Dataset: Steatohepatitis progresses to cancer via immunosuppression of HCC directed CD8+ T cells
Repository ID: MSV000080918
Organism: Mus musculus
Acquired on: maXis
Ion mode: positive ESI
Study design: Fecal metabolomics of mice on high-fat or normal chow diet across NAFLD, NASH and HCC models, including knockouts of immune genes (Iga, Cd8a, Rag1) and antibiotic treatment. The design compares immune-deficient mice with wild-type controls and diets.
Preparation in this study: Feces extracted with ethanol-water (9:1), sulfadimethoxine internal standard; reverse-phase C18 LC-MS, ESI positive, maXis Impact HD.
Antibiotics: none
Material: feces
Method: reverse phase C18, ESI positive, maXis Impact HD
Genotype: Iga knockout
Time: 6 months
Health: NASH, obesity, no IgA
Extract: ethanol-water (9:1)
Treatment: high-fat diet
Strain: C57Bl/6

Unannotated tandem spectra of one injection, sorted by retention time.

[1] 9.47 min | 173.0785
108.9612 12
109.9606 7
130.9650 6
131.9274 22
131.9823 6
132.0035 5
149.9425 12
151.0301 8
151.9354 13
151.9804 8
153.9569 4
167.9500 16
173.0780 100

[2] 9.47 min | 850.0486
87.0465 6
242.1592 6
366.0495 7
431.9623 6
460.2311 6
507.8165 7
675.9770 12
676.0218 7
807.9930 100
809.0004 18
847.5154 7
847.5867 7
848.2892 7
850.0482 40

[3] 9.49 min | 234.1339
95.0875 14
112.9914 7
116.9623 7
124.0210 10
133.8824 8
141.9811 7
157.9722 18
164.9813 25
169.9833 13
188.0000 100
189.9989 27
192.0006 7
217.2008 9
221.1056 12

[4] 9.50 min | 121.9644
108.9411 4
121.9638 100

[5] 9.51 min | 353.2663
96.0862 5
137.0306 3
184.0732 8
188.0002 4
223.0520 4
263.2383 6
264.2657 9
313.1999 4
343.2906 7
350.7690 4
351.2250 4
351.2624 16
351.4194 3
353.2655 100

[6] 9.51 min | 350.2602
112.0264 35
121.0336 11
131.0013 11
149.0106 7
222.0086 4
223.0498 22
231.1049 3
231.1423 15
239.2375 4
240.2430 3
313.2004 5
313.2705 7
331.2154 16
350.2610 100

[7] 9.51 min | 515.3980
112.0282 14
142.0247 21
223.0496 12
231.1437 17
313.2088 8
331.2180 13
350.2593 100
350.7617 30
351.2603 7
352.7583 4
370.7737 6
387.2474 5
513.3563 12
515.3915 11

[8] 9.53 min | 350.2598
101.1159 5
112.0277 24
130.9989 5
149.0128 5
184.0700 6
223.0477 16
231.1429 21
264.2680 7
295.1940 10
313.2040 14
313.2738 5
331.2106 13
331.2846 6
350.2581 100

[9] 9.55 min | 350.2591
112.0264 36
184.0744 11
223.0502 25
231.1459 19
239.2305 6
313.2056 10
313.2697 6
325.1487 5
327.1587 24
329.1555 6
331.2104 15
332.2216 6
348.2608 9
350.2577 100

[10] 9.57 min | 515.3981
112.0264 34
131.0009 24
142.0245 51
173.1297 9
212.0403 6
223.0480 16
231.1432 24
319.2011 6
331.2097 9
350.2592 100
350.7609 31
493.8853 7
501.3674 8
513.3558 58

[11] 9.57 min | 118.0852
116.9702 12
118.0853 100

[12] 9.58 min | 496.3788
98.9831 12
140.0696 9
142.0253 10
155.0095 26
173.0207 10
229.0435 15
322.3510 60
323.3516 18
340.3597 15
371.2738 10
380.2742 10
453.3307 34
494.3597 100
496.3783 71

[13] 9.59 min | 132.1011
75.0287 4
86.0950 50
113.9625 6
119.0186 4
121.0214 5
121.9645 100
122.9518 4
122.9680 3
123.9631 20
132.0997 38

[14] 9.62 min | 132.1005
82.9244 4
86.0933 100
87.0979 7
88.0061 8
97.9725 3
111.0211 7
113.9610 12
121.9620 73
132.1009 52

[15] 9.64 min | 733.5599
184.0740 91
185.0772 6
313.2065 9
313.2757 13
331.2178 11
353.2598 9
399.2505 10
403.2843 100
404.2837 18
405.2874 7
589.5285 9
590.5139 7
730.5376 15
731.6063 20

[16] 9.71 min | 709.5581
184.0730 6
313.2776 5
353.2661 99
354.2712 22
363.2685 4
377.2657 8
379.2822 100
380.2858 25
381.2896 3
544.3882 4

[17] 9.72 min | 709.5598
353.2667 100
354.2706 18
363.2670 6
379.2828 78
380.2866 17
528.4048 4
541.4130 4
541.9154 3

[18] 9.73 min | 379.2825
239.2396 2
321.2200 3
339.0956 2
349.1686 2
357.2399 3
358.2503 4
358.7485 2
359.2456 5
360.2484 3
361.2482 3
376.3118 2
376.7746 4
377.2660 19
379.2833 100

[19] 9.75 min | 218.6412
81.0580 8
95.0834 9
96.0866 11
124.1163 7
131.0004 77
149.0128 100
150.1311 8
167.0227 18
188.8761 8
207.0700 8
207.1341 75
216.0348 8
216.1447 15
217.1058 68

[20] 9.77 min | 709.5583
184.0740 10
185.0761 4
353.2658 100
354.2709 25
379.2814 88
380.2851 19
566.5482 3

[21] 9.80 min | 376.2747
79.0529 3
112.0270 15
149.0127 4
223.0485 10
244.1497 11
247.2466 4
265.2532 16
283.2643 3
321.2117 5
339.2216 21
339.2904 9
357.2292 9
357.2993 9
376.2736 100

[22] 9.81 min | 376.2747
93.0677 4
112.0267 28
121.0330 5
121.0980 5
131.0014 7
135.1142 5
149.0091 6
223.0511 16
244.1521 16
265.2533 10
339.2206 23
339.2930 6
357.2295 5
376.2754 100

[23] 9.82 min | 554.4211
112.0268 9
135.1183 4
149.0105 4
186.1115 4
223.0519 8
244.1504 26
321.2111 6
339.2192 13
357.2305 5
376.2747 100
376.7764 49
377.2759 8
378.2690 4
554.4224 17

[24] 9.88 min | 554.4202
207.1331 4
244.1526 12
321.2120 7
339.2213 21
339.2910 4
340.2238 5
357.2310 7
376.2746 100
376.7759 46
377.2769 13
377.7792 3
554.4221 27

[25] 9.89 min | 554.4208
131.0000 3
207.1355 4
223.0474 5
244.1513 17
321.2094 6
339.2213 30
340.2204 5
357.2319 6
376.2739 100
376.7761 43
377.2780 12
395.2452 5
413.2570 3
554.4218 21

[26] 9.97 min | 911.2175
223.0483 4
244.1514 10
321.2111 9
339.2200 16
339.2914 3
357.2312 5
376.2750 100
376.7766 49
377.2764 14
554.4225 57
554.9225 32
555.4244 13

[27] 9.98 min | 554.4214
131.0000 5
244.1514 12
321.2117 6
339.2210 26
340.2256 6
357.2331 7
376.2747 100
376.7773 52
377.2779 8
378.2741 4
395.2473 4
554.4221 25

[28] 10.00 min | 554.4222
131.0007 6
223.0532 3
244.1510 14
321.2138 7
339.2231 21
340.2284 7
357.2328 10
376.2750 100
376.7747 44
377.2783 11
377.7710 3
554.4218 25

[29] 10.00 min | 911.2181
207.1330 4
223.0495 3
244.1535 12
321.2134 7
339.2215 17
357.2336 4
376.2754 100
376.7761 53
377.2796 16
554.4201 80
554.9232 53
555.4220 16
555.9319 5
556.4252 4

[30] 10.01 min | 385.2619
95.0829 17
123.1144 17
130.9973 13
149.1306 23
168.9992 15
245.0381 14
247.2399 24
265.2536 100
266.2596 22
335.1658 15
337.1820 13
339.2890 24
355.1928 64
383.2839 24

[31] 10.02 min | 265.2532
86.0922 11
97.0989 17
112.1168 10
121.0906 12
135.1133 10
178.9801 11
189.0065 12
207.1407 18
215.1221 12
241.0798 15
243.1336 15
244.1554 16
247.2410 21
265.2537 100

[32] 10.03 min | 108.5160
76.9663 34
80.9387 21
87.0028 100
96.0062 23
96.0231 24
98.0114 30
98.9474 37
106.0125 30

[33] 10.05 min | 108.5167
80.9364 14
87.0022 100
98.9445 27
99.9407 18

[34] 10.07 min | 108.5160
80.9386 100
87.0040 26
95.0107 40

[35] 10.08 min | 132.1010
86.0942 65
87.0970 19
88.9992 15
90.9015 8
97.0066 15
103.9569 10
106.0159 11
113.9607 13
114.9643 4
121.9642 100
122.9569 9
123.9657 16
132.1002 66

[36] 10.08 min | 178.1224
132.9654 11
135.0347 9
135.9235 11
137.1498 7
137.9627 16
178.1203 100

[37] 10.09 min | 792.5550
109.1002 11
121.1014 8
133.1040 10
184.0725 61
185.0799 9
264.2717 12
313.2704 11
395.3923 8
651.5405 100
652.5341 68
653.5362 10
654.5388 11
790.5851 13
792.5579 93

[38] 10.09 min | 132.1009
86.0931 42
107.0132 5
111.0188 18
111.0526 6
113.9652 11
115.9623 5
120.9740 4
121.9643 100
123.9634 10
132.1001 37

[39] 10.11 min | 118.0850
116.9699 14
117.0734 7
117.0963 7
117.9583 18
118.0849 100

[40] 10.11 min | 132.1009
86.0933 39
88.0066 9
98.9529 4
100.0136 4
103.9443 4
111.0181 7
113.9578 3
121.9633 100
122.9661 3
123.9606 8
132.1014 35

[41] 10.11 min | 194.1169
97.0983 10
107.9572 14
128.9344 8
135.0433 48
151.9464 9
153.1403 9
154.9509 10
162.0067 12
168.9644 10
169.9606 36
170.9661 22
171.9602 16
172.9756 18
194.1154 100

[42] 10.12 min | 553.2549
197.1302 2
233.0171 3
355.2426 2
376.2767 3
377.2681 2
420.1829 2
485.3547 3
515.3768 3
526.9965 2
530.7874 2
550.6328 2
551.2959 3
551.3874 5
553.2579 100

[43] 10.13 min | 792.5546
93.0675 8
183.1195 8
184.0723 43
341.3089 7
354.2777 8
651.4058 6
651.4320 8
651.4724 9
651.5366 100
652.5435 31
653.5361 12
790.4993 6
790.5639 7
792.5571 63

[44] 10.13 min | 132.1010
86.0945 42
88.0014 5
90.9413 5
98.0039 9
113.9624 12
118.0315 6
121.9644 100
122.9687 8
123.9651 11
132.0986 65

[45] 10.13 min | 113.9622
89.9994 6
90.9440 21
90.9989 44
93.9559 15
100.0039 13
104.0070 13
112.0138 15
113.9629 100

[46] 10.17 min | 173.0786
83.0810 7
130.0596 5
131.9277 16
148.9809 10
149.9462 4
150.0118 5
153.9432 5
154.9688 7
167.9724 4
173.0757 100

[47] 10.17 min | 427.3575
110.1053 9
125.8892 10
135.0775 9
155.0090 9
165.0902 99
184.0753 10
199.1098 9
201.1243 11
219.1379 18
270.1136 10
343.2006 25
425.2281 16
425.2902 100
427.3587 55

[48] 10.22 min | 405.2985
120.0880 7
155.0114 13
199.0626 8
211.9883 7
267.1181 6
284.1169 6
295.1952 7
315.1335 6
329.3242 6
361.1660 7
384.7938 7
393.2668 7
403.3304 11
405.2948 100

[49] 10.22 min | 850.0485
213.1609 5
248.0860 5
345.0715 5
385.2712 6
513.2297 5
534.3221 8
675.9786 7
679.0060 5
695.9989 6
696.5110 6
808.0013 100
809.0114 20
848.5037 6
850.0513 42

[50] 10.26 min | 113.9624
82.9910 23
91.0002 100
99.0072 81
103.0092 22
108.0111 20
109.0067 16
111.0142 24
113.9639 64

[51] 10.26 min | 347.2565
111.1110 7
234.2248 6
235.1337 5
237.2215 5
252.1283 7
269.0933 6
281.8990 6
304.1416 8
315.2155 6
324.0286 5
334.6844 5
345.2119 27
345.2815 6
347.2582 100

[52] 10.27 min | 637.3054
147.1171 3
231.0916 2
337.0236 8
393.0878 10
394.0898 2
469.1168 3
525.1793 10
526.1863 2
581.2464 28
582.2443 13
583.2392 2
635.3216 2
635.4368 3
637.3052 100

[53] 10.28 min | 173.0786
109.9650 9
114.0887 13
131.9288 32
149.9605 14
149.9893 5
150.0132 10
155.9699 12
173.0781 100

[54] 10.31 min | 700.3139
184.0731 37
659.2880 100
660.2909 33
661.2942 7

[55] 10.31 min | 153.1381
107.9595 8
109.9614 18
110.0703 13
125.9649 5
127.9645 8
134.0808 8
137.0894 8
146.1557 10
153.1382 100

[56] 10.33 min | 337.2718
97.0959 2
133.0840 2
135.1106 2
163.9953 1
183.0454 2
204.9704 2
295.1963 2
300.8689 2
303.7498 4
325.9907 2
331.2150 5
333.2206 2
335.3071 2
337.2709 100

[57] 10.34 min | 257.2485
83.0818 7
85.1013 16
89.0602 8
97.0598 8
121.1067 9
125.0995 11
183.0776 7
201.1921 7
210.1199 9
212.1416 7
213.1119 12
214.1109 8
214.9836 9
257.2447 100

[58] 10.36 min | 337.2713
123.1130 5
147.1148 5
151.1429 5
153.0499 3
165.1660 4
220.1289 5
222.1869 4
279.0721 4
313.2059 4
331.2143 14
332.2126 4
334.2607 5
335.2124 4
337.2691 100

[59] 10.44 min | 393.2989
173.0104 9
177.0012 9
187.0022 8
187.0233 7
189.0071 17
327.1671 8
329.1755 12
347.1819 10
349.1917 11
351.2862 28
352.2771 9
367.2078 17
373.1965 9
393.2991 100

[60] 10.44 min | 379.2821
151.0971 6
183.0459 6
227.2015 7
265.2471 7
271.2417 6
313.2062 9
317.1442 6
331.2146 12
332.2621 6
361.3369 6
377.1543 7
377.2671 10
377.3054 11
379.2833 100
